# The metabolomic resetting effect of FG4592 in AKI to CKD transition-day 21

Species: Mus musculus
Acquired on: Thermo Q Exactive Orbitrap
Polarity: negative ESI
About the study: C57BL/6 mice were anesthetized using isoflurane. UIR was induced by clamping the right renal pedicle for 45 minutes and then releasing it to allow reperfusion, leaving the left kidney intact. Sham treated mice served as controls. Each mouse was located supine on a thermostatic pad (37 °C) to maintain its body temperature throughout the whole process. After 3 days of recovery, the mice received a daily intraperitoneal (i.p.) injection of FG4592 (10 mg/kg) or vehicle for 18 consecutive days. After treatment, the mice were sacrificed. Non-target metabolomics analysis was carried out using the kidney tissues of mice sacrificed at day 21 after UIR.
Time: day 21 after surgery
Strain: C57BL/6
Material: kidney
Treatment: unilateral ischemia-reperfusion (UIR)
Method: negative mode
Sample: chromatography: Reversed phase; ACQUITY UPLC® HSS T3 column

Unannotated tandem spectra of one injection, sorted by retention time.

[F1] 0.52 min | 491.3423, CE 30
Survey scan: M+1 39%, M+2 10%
433.2638:999; 434.2656:205

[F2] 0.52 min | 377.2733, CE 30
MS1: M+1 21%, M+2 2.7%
50.8505:497; 57.1764:590; 57.5205:553; 62.2267:535; 66.1570:575; 92.6745:766; 117.6375:643; 288.8448:659; 311.3839:714; 331.2678:999

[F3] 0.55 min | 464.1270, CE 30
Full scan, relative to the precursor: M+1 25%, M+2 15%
55.2480:80; 56.8392:92; 61.9868:999; 63.3054:96; 96.8411:86; 98.2222:86; 101.8206:91; 150.1697:112; 304.3820:100; 387.0925:116

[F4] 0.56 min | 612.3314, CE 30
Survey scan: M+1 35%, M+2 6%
53.0284:789; 151.0949:999; 250.2258:908; 266.0977:918; 354.6582:908; 478.7812:970

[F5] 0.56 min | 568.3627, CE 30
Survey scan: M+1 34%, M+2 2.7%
71.9580:761; 216.9329:839; 371.9316:805; 438.8979:883; 552.4775:999

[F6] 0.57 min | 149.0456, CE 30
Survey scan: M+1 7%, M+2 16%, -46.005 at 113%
106.0395:21; 120.0650:11; 121.0282:27; 134.0221:93; 149.0457:999

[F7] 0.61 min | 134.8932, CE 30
92.0239:185; 92.0488:5; 99.9241:15; 107.0348:11; 107.0486:13; 134.8933:999

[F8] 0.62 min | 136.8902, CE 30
92.0491:45; 93.0330:504; 94.0281:42; 95.0234:14; 136.8904:999

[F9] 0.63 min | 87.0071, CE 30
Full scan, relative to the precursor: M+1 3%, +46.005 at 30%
59.0120:54; 73.0323:26; 87.0072:999

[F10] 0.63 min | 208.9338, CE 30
66.0331:848; 70.0188:490; 93.8579:649; 110.1252:516; 124.0390:594; 163.0595:614; 172.9567:999; 203.1849:707

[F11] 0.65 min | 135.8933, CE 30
65.0126:25; 92.0239:863; 92.0490:210; 93.0330:575; 94.0283:21; 99.9241:95; 107.0490:30; 108.0437:84; 128.8266:19; 135.8934:999

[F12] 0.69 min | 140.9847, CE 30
69.0328:94; 71.0233:61; 96.0074:234; 96.0437:92; 97.9295:80; 98.0232:999; 98.0586:65; 99.9240:70; 100.0386:96; 114.0538:61
